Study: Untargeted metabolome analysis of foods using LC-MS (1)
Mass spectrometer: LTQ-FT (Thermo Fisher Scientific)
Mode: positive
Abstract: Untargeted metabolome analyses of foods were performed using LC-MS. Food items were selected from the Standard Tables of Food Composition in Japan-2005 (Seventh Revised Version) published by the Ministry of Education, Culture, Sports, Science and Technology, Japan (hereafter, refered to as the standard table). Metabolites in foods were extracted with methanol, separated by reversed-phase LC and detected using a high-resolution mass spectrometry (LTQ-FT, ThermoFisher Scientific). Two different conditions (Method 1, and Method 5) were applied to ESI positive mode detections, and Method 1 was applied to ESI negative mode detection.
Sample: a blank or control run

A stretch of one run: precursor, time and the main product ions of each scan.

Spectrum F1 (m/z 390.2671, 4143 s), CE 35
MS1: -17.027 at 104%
> mz=127.024 int=39
> mz=185.198 int=45
> mz=326.779 int=39
> mz=337.398 int=80
> mz=340.247 int=45
> mz=341.300 int=999
> mz=355.089 int=365
> mz=359.102 int=197
> mz=372.346 int=108
> mz=373.190 int=290

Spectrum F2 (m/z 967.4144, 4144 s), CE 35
> mz=831.390 int=999

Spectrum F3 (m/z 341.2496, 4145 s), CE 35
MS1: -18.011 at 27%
> mz=187.112 int=23
> mz=217.211 int=30
> mz=223.232 int=24
> mz=231.108 int=33
> mz=247.048 int=76
> mz=299.221 int=30
> mz=299.883 int=24
> mz=305.215 int=43
> mz=313.275 int=25
> mz=323.307 int=999

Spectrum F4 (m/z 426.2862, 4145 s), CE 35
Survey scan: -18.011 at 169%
> mz=185.214 int=250
> mz=243.046 int=471
> mz=267.395 int=631
> mz=315.394 int=296
> mz=408.004 int=999

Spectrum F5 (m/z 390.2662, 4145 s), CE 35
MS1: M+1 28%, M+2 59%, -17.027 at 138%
> mz=266.186 int=43
> mz=280.198 int=59
> mz=341.401 int=999
> mz=347.368 int=39
> mz=348.697 int=45
> mz=355.237 int=560
> mz=359.165 int=163
> mz=372.397 int=219
> mz=373.147 int=380
> mz=379.992 int=58

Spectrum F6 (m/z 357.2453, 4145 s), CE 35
> mz=183.191 int=27
> mz=191.132 int=22
> mz=263.221 int=30
> mz=289.349 int=26
> mz=297.340 int=24
> mz=299.126 int=30
> mz=311.202 int=22
> mz=321.266 int=54
> mz=339.253 int=999
> mz=349.411 int=18

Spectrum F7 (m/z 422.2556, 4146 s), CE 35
> mz=233.168 int=234
> mz=261.306 int=288
> mz=280.192 int=222
> mz=319.243 int=385
> mz=320.362 int=374
> mz=337.320 int=693
> mz=368.960 int=276
> mz=391.352 int=194
> mz=402.768 int=485
> mz=404.899 int=999

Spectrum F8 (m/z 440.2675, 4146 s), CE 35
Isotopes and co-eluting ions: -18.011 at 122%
> mz=145.060 int=297
> mz=165.142 int=274
> mz=253.061 int=399
> mz=271.243 int=351
> mz=276.969 int=245
> mz=384.282 int=395
> mz=390.923 int=458
> mz=403.707 int=366
> mz=404.813 int=278
> mz=422.072 int=999

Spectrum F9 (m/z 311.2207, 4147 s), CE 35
> mz=155.092 int=43
> mz=195.100 int=29
> mz=211.158 int=21
> mz=213.071 int=28
> mz=237.269 int=26
> mz=241.254 int=18
> mz=253.064 int=63
> mz=269.889 int=48
> mz=275.293 int=135
> mz=293.179 int=999

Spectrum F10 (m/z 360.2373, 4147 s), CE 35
> mz=165.047 int=133
> mz=235.031 int=242
> mz=242.957 int=136
> mz=249.182 int=148
> mz=289.125 int=446
> mz=311.108 int=132
> mz=324.720 int=237
> mz=328.979 int=170
> mz=342.355 int=999
> mz=343.178 int=551

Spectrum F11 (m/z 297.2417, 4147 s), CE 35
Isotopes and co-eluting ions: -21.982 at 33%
> mz=195.078 int=43
> mz=197.211 int=64
> mz=213.048 int=32
> mz=219.135 int=27
> mz=237.237 int=27
> mz=251.211 int=39
> mz=256.162 int=29
> mz=261.202 int=71
> mz=279.263 int=999
> mz=281.117 int=42

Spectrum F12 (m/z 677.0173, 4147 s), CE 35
> mz=284.994 int=74
> mz=333.261 int=216
> mz=505.461 int=446
> mz=544.170 int=181
> mz=548.649 int=999
> mz=574.989 int=97
> mz=612.136 int=205
> mz=630.243 int=207
> mz=639.963 int=163

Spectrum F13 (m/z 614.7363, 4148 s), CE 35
> mz=253.845 int=506
> mz=296.082 int=838
> mz=366.022 int=623
> mz=425.273 int=804
> mz=469.552 int=947
> mz=477.126 int=724
> mz=541.498 int=999
> mz=561.132 int=548
> mz=599.573 int=507
> mz=606.332 int=647

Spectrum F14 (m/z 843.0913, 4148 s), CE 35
> mz=394.277 int=177
> mz=468.434 int=475
> mz=482.217 int=446
> mz=538.466 int=256
> mz=800.162 int=999
> mz=808.098 int=224
> mz=824.679 int=613
> mz=826.110 int=779
> mz=826.969 int=276
> mz=834.764 int=313

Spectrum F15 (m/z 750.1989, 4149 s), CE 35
> mz=295.852 int=999
> mz=338.133 int=330
> mz=696.506 int=789

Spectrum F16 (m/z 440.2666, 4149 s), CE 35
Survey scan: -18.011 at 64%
> mz=198.784 int=243
> mz=261.286 int=249
> mz=340.307 int=293
> mz=350.969 int=301
> mz=366.102 int=230
> mz=395.256 int=198
> mz=409.413 int=199
> mz=422.257 int=999
> mz=423.163 int=230
> mz=436.511 int=170

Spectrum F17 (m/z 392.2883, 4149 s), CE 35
> mz=149.026 int=978
> mz=150.139 int=470
> mz=151.033 int=362
> mz=183.176 int=183
> mz=194.956 int=173
> mz=249.074 int=502
> mz=261.260 int=999
> mz=262.839 int=212
> mz=271.002 int=352
> mz=361.058 int=273

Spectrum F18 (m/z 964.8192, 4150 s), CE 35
> mz=513.557 int=273
> mz=627.962 int=182
> mz=774.401 int=534
> mz=826.783 int=293
> mz=860.878 int=999
> mz=862.221 int=528

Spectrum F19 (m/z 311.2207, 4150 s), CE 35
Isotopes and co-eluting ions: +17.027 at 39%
> mz=161.063 int=78
> mz=190.913 int=94
> mz=211.077 int=38
> mz=213.073 int=30
> mz=215.021 int=67
> mz=222.797 int=14
> mz=255.024 int=65
> mz=274.902 int=47
> mz=290.846 int=49
> mz=293.219 int=999

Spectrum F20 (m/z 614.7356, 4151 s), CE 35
> mz=269.127 int=488
> mz=278.229 int=278
> mz=354.694 int=452
> mz=382.089 int=999
> mz=403.067 int=343
> mz=596.695 int=423
> mz=597.428 int=390

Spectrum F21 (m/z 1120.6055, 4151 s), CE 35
> mz=436.204 int=966
> mz=515.131 int=999
> mz=566.043 int=390
> mz=845.401 int=594

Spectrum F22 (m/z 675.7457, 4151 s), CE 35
> mz=377.151 int=305
> mz=441.068 int=999
> mz=454.928 int=497
> mz=485.379 int=365
> mz=491.407 int=365
> mz=554.867 int=473
> mz=614.115 int=739
> mz=621.040 int=785
> mz=639.493 int=314
> mz=658.589 int=478

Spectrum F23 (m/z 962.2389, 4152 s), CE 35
> mz=417.047 int=154
> mz=848.274 int=999
> mz=891.596 int=497

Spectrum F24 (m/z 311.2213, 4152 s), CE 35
> mz=155.091 int=29
> mz=169.032 int=20
> mz=196.989 int=40
> mz=209.053 int=24
> mz=211.088 int=47
> mz=237.212 int=43
> mz=253.038 int=55
> mz=267.090 int=25
> mz=275.106 int=93
> mz=293.231 int=999

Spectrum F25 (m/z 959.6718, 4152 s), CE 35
> mz=502.230 int=418
> mz=867.181 int=963
> mz=892.136 int=999
> mz=921.390 int=262

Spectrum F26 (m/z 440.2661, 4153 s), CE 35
> mz=169.132 int=951
> mz=218.933 int=824
> mz=368.016 int=962
> mz=369.371 int=918
> mz=377.288 int=759
> mz=380.848 int=688
> mz=387.163 int=652
> mz=404.800 int=658
> mz=421.796 int=994
> mz=422.515 int=999

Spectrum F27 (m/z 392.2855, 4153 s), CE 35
> mz=129.153 int=196
> mz=149.002 int=999
> mz=153.061 int=361
> mz=166.914 int=282
> mz=279.084 int=311
> mz=280.192 int=246
> mz=351.189 int=296
> mz=375.386 int=253
> mz=376.378 int=361
> mz=384.297 int=631

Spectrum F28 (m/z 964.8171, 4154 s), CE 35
> mz=764.018 int=111
> mz=774.055 int=323
> mz=946.378 int=999
> mz=964.807 int=416

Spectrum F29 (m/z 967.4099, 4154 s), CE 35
> mz=285.782 int=999
> mz=740.223 int=417
> mz=750.111 int=388

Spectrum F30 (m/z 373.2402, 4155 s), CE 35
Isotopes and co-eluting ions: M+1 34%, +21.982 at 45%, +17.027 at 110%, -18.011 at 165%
> mz=194.053 int=71
> mz=225.220 int=35
> mz=238.960 int=60
> mz=279.078 int=87
> mz=281.106 int=145
> mz=282.064 int=83
> mz=309.305 int=37
> mz=327.263 int=32
> mz=351.217 int=86
> mz=355.164 int=999

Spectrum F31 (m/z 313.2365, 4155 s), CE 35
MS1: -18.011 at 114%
> mz=115.028 int=28
> mz=224.884 int=41
> mz=241.232 int=41
> mz=249.181 int=65
> mz=251.004 int=85
> mz=255.142 int=52
> mz=271.121 int=184
> mz=272.075 int=87
> mz=295.186 int=999
> mz=297.170 int=26

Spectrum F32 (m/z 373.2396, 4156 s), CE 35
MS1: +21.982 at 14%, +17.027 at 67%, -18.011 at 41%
> mz=137.091 int=76
> mz=164.990 int=151
> mz=181.010 int=114
> mz=197.945 int=49
> mz=227.176 int=133
> mz=246.035 int=158
> mz=297.346 int=107
> mz=305.213 int=50
> mz=331.965 int=374
> mz=355.297 int=999

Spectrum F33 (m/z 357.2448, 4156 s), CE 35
> mz=210.997 int=31
> mz=247.166 int=35
> mz=251.195 int=156
> mz=265.288 int=62
> mz=315.359 int=34
> mz=318.217 int=44
> mz=323.219 int=42
> mz=338.899 int=24
> mz=341.183 int=999
> mz=342.079 int=27

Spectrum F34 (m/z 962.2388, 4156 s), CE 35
> mz=366.973 int=999
> mz=811.958 int=57
> mz=946.727 int=211

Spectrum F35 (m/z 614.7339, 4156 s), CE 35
> mz=427.420 int=387
> mz=475.066 int=74
> mz=480.945 int=281
> mz=516.905 int=128
> mz=596.549 int=109
> mz=597.406 int=999
> mz=598.433 int=130

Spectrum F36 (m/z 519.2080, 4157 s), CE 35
> mz=281.298 int=235
> mz=405.079 int=247
> mz=415.953 int=222
> mz=463.416 int=281
> mz=468.135 int=429
> mz=487.954 int=561
> mz=491.360 int=220
> mz=500.375 int=202
> mz=501.331 int=999
> mz=510.615 int=485

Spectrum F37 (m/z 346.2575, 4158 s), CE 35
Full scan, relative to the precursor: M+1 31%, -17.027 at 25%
> mz=120.912 int=108
> mz=127.127 int=145
> mz=195.077 int=95
> mz=224.258 int=265
> mz=235.119 int=661
> mz=278.856 int=98
> mz=293.079 int=345
> mz=311.091 int=126
> mz=328.160 int=999
> mz=329.048 int=258

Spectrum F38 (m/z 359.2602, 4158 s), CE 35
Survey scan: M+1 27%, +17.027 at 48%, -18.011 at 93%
> mz=205.247 int=31
> mz=247.111 int=56
> mz=251.226 int=165
> mz=265.178 int=84
> mz=317.756 int=60
> mz=323.301 int=140
> mz=340.752 int=90
> mz=341.361 int=999
> mz=342.300 int=35
> mz=349.863 int=56

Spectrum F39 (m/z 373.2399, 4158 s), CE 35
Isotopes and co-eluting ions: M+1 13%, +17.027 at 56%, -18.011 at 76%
> mz=151.171 int=41
> mz=162.972 int=54
> mz=255.202 int=41
> mz=281.105 int=57
> mz=296.194 int=62
> mz=305.904 int=51
> mz=332.060 int=74
> mz=337.395 int=82
> mz=355.134 int=999
> mz=356.432 int=67

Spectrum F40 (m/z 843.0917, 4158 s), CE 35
> mz=252.247 int=467
> mz=485.264 int=521
> mz=712.613 int=604
> mz=744.661 int=497
> mz=746.405 int=579
> mz=768.460 int=147
> mz=784.751 int=624
> mz=789.224 int=119
> mz=835.002 int=999

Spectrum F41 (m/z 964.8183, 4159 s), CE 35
> mz=908.467 int=999
> mz=928.963 int=466
> mz=946.639 int=651
> mz=947.477 int=608

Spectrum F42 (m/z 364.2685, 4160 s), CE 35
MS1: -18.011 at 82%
> mz=116.912 int=205
> mz=123.007 int=155
> mz=190.104 int=282
> mz=221.214 int=297
> mz=286.860 int=401
> mz=322.300 int=185
> mz=328.832 int=325
> mz=346.063 int=999
> mz=347.173 int=878
> mz=356.153 int=239

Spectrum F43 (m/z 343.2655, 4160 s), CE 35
> mz=240.218 int=11
> mz=247.298 int=11
> mz=307.334 int=37
> mz=325.292 int=999

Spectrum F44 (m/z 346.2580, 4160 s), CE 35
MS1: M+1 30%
> mz=199.981 int=210
> mz=241.204 int=312
> mz=253.039 int=174
> mz=255.101 int=198
> mz=275.226 int=999
> mz=293.087 int=272
> mz=300.088 int=206
> mz=324.987 int=376
> mz=327.946 int=885
> mz=328.990 int=705

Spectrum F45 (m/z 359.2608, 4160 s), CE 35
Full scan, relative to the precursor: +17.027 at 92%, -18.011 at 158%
> mz=129.170 int=47
> mz=139.031 int=82
> mz=179.154 int=53
> mz=251.136 int=96
> mz=276.939 int=41
> mz=315.084 int=62
> mz=323.258 int=164
> mz=328.000 int=43
> mz=330.886 int=40
> mz=341.313 int=999

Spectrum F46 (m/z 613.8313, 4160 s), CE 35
> mz=429.183 int=396
> mz=464.020 int=999
> mz=471.058 int=354
> mz=483.419 int=647
> mz=498.223 int=486
> mz=517.227 int=462
> mz=554.524 int=590
> mz=577.600 int=487
> mz=595.435 int=682
> mz=605.409 int=840

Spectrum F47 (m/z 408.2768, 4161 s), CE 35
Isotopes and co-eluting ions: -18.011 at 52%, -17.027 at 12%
> mz=212.959 int=214
> mz=275.092 int=240
> mz=278.095 int=163
> mz=337.127 int=413
> mz=345.181 int=213
> mz=355.022 int=751
> mz=359.238 int=245
> mz=362.281 int=193
> mz=390.130 int=817
> mz=391.210 int=999

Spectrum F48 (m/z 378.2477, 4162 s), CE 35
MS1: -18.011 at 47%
> mz=106.882 int=251
> mz=127.037 int=157
> mz=141.074 int=188
> mz=275.330 int=157
> mz=293.294 int=222
> mz=342.155 int=272
> mz=343.034 int=577
> mz=355.128 int=178
> mz=360.065 int=999
> mz=361.164 int=734

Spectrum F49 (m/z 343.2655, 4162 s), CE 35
> mz=229.201 int=12
> mz=263.034 int=15
> mz=265.302 int=19
> mz=287.182 int=14
> mz=294.233 int=10
> mz=307.372 int=40
> mz=325.283 int=999
> mz=326.152 int=13

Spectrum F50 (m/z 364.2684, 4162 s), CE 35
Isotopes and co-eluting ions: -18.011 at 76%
> mz=126.976 int=226
> mz=170.986 int=280
> mz=183.220 int=155
> mz=189.094 int=221
> mz=197.978 int=200
> mz=205.239 int=207
> mz=287.024 int=141
> mz=329.016 int=409
> mz=346.180 int=999
> mz=352.741 int=187

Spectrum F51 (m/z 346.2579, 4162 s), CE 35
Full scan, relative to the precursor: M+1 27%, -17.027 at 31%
> mz=148.966 int=202
> mz=217.245 int=320
> mz=253.121 int=313
> mz=265.328 int=323
> mz=275.064 int=382
> mz=296.953 int=335
> mz=307.980 int=387
> mz=310.704 int=563
> mz=315.337 int=614
> mz=329.185 int=999

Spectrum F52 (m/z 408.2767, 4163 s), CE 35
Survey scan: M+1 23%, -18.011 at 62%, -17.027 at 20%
> mz=154.976 int=175
> mz=238.915 int=210
> mz=257.108 int=134
> mz=346.190 int=234
> mz=355.003 int=208
> mz=359.203 int=195
> mz=366.914 int=127
> mz=390.411 int=999
> mz=391.333 int=744
> mz=399.430 int=689

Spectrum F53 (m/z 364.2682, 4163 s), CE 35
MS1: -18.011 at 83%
> mz=120.994 int=300
> mz=151.098 int=93
> mz=315.148 int=300
> mz=320.114 int=129
> mz=320.954 int=166
> mz=322.946 int=111
> mz=325.790 int=96
> mz=329.066 int=414
> mz=346.296 int=999
> mz=347.235 int=156

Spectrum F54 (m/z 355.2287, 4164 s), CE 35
> mz=165.167 int=17
> mz=261.299 int=43
> mz=266.908 int=15
> mz=311.206 int=16
> mz=313.815 int=360
> mz=317.026 int=19
> mz=319.141 int=34
> mz=331.695 int=52
> mz=337.220 int=999
> mz=338.350 int=24

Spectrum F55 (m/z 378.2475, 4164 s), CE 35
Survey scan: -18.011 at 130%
> mz=137.012 int=164
> mz=141.119 int=470
> mz=143.051 int=97
> mz=191.141 int=232
> mz=208.865 int=172
> mz=223.032 int=151
> mz=225.272 int=88
> mz=251.254 int=152
> mz=306.025 int=77
> mz=360.885 int=999

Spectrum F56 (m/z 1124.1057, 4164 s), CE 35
> mz=633.245 int=419
> mz=738.224 int=999
> mz=818.249 int=159
> mz=878.912 int=181
> mz=992.387 int=377
> mz=1105.962 int=129
> mz=1107.583 int=638

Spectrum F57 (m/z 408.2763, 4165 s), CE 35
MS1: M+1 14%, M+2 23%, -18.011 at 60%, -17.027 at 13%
> mz=241.220 int=166
> mz=263.134 int=322
> mz=265.218 int=155
> mz=267.309 int=112
> mz=297.266 int=123
> mz=310.675 int=109
> mz=341.370 int=120
> mz=367.230 int=268
> mz=390.264 int=999
> mz=391.065 int=370

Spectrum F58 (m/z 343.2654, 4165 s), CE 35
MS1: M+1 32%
> mz=307.236 int=52
> mz=311.091 int=13
> mz=325.259 int=999
> mz=334.407 int=10

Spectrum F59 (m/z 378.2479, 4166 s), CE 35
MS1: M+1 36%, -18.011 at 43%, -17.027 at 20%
> mz=144.896 int=232
> mz=154.932 int=285
> mz=165.212 int=284
> mz=225.006 int=281
> mz=289.169 int=296
> mz=337.149 int=174
> mz=342.316 int=225
> mz=343.007 int=470
> mz=360.111 int=999
> mz=361.023 int=757

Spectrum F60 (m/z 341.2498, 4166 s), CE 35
> mz=146.949 int=41
> mz=161.024 int=37
> mz=186.969 int=64
> mz=211.051 int=51
> mz=231.185 int=24
> mz=243.110 int=26
> mz=247.234 int=36
> mz=297.185 int=47
> mz=305.360 int=77
> mz=323.351 int=999
